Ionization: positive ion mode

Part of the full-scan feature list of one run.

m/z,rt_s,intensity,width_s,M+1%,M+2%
609.527,636,6.5e3,2,-,-
469.773,636,6.3e3,2,-,-
270.918,636,6.1e3,1,-,-
520.332,636,6.1e3,2,-,-
303.216,636,6.1e3,1,-,-
544.334,636,5.9e3,2,-,-
383.249,636,5.6e3,2,-,-
521.198,636,5.4e3,2,-,-
486.743,636,5.2e3,2,-,-
781.059,636,5.1e3,2,-,-
537.712,636,4.7e3,2,-,-
145.933,636,4.4e3,6,-,-
577.517,637,2.2e4,3,33,-
627.532,637,2.1e4,3,43,-
394.748,637,1.9e4,3,31,-
414.291,637,1.7e4,2,-,-
370.749,637,1.6e4,2,-,-
575.504,637,1.5e4,3,45,-
395.759,637,1.5e4,3,-,-
299.887,637,1.4e4,3,-,-
601.516,637,1.3e4,2,-,-
143.981,637,1.2e4,2,-,-
605.551,637,1.1e4,3,35,-
370.248,637,9.9e3,2,-,-
722.497,637,9.6e3,2,-,-
347.817,637,9.6e3,12,-,-
472.732,637,9.5e3,2,-,-
625.512,637,8.3e3,3,-,-
421.226,637,7.7e3,2,-,-
485.744,637,7.3e3,2,-,-
611.541,637,7.2e3,2,-,-
548.408,637,5.5e3,3,-,-
599.500,637,5.4e3,3,-,-
583.507,637,5.3e3,2,-,-
398.339,637,4.9e3,1,-,-
407.759,637,1.8e4,3,45,-
100.957,637,1.8e4,3,-,-
335.163,637,9.4e3,2,-,-
629.552,637,6.8e3,3,-,-
420.761,637,6.6e3,2,-,-
925.510,637,4.3e3,3,-,-
247.891,637,2.2e4,3,-,-
163.989,637,1.8e4,2,-,-
124.956,637,1.5e4,5,-,-
167.986,637,7.7e3,3,-,-
463.256,637,7.3e3,3,-,-
494.243,637,6.1e3,2,-,-
108.961,637,5.2e3,7,-,-
327.200,637,5.0e3,3,-,-
217.104,637,4.9e3,4,-,-
297.869,637,4.8e3,2,-,-
284.920,637,4.5e3,4,-,-
473.243,637,4.3e3,2,-,-
945.396,638,1.4e4,1,-,-
140.995,638,1.2e4,3,-,-
969.414,638,1.1e4,1,-,-
944.400,638,7.3e3,1,-,-
173.928,638,5.9e3,13,-,-
204.888,638,4.6e3,4,-,-
480.721,638,4.1e3,3,-,-
135.991,638,3.7e3,5,-,-
175.096,638,3.0e3,3,-,-
369.350,638,1.6e4,4,27,-
133.927,638,1.3e4,3,-,-
126.969,638,1.2e4,4,-,-
197.915,638,9.3e3,3,-,-
156.985,638,7.9e3,5,-,-
279.096,638,7.8e3,3,-,-
99.513,638,7.6e3,6,-,-
215.927,638,6.0e3,2,-,-
117.959,638,5.4e3,7,-,-
115.962,638,1.6e4,6,-,-
278.891,638,1.1e4,6,-,-
186.955,638,1.0e4,6,-,-
163.098,638,8.9e3,5,-,-
165.113,638,8.7e3,5,-,-
148.086,638,6.9e3,4,-,-
149.082,638,6.5e3,6,-,-
201.974,638,5.8e3,3,-,-
101.951,638,5.7e3,7,-,-
245.914,638,5.3e3,6,-,-
296.860,638,4.4e3,3,-,-
480.226,638,4.2e3,2,-,-
213.888,638,4.1e3,3,-,-
189.112,638,4.0e3,4,-,-
69.994,638,3.6e3,4,-,-
184.002,639,1.7e4,10,-,-
91.505,639,9.8e3,5,-,-
61.008,639,9.4e3,9,-,-
227.945,639,3.1e3,5,-,-
68.994,639,1.1e4,19,-,-
184.984,639,4.1e3,7,-,-
293.856,639,3.7e3,5,-,-
258.887,639,1.2e4,3,-,-
125.083,639,1.2e4,7,-,-
127.969,639,6.5e3,3,-,-
294.866,639,3.2e3,30,-,-
278.894,640,1.0e4,5,-,-
126.956,640,9.0e3,38,-,-
136.463,640,4.6e3,7,-,-
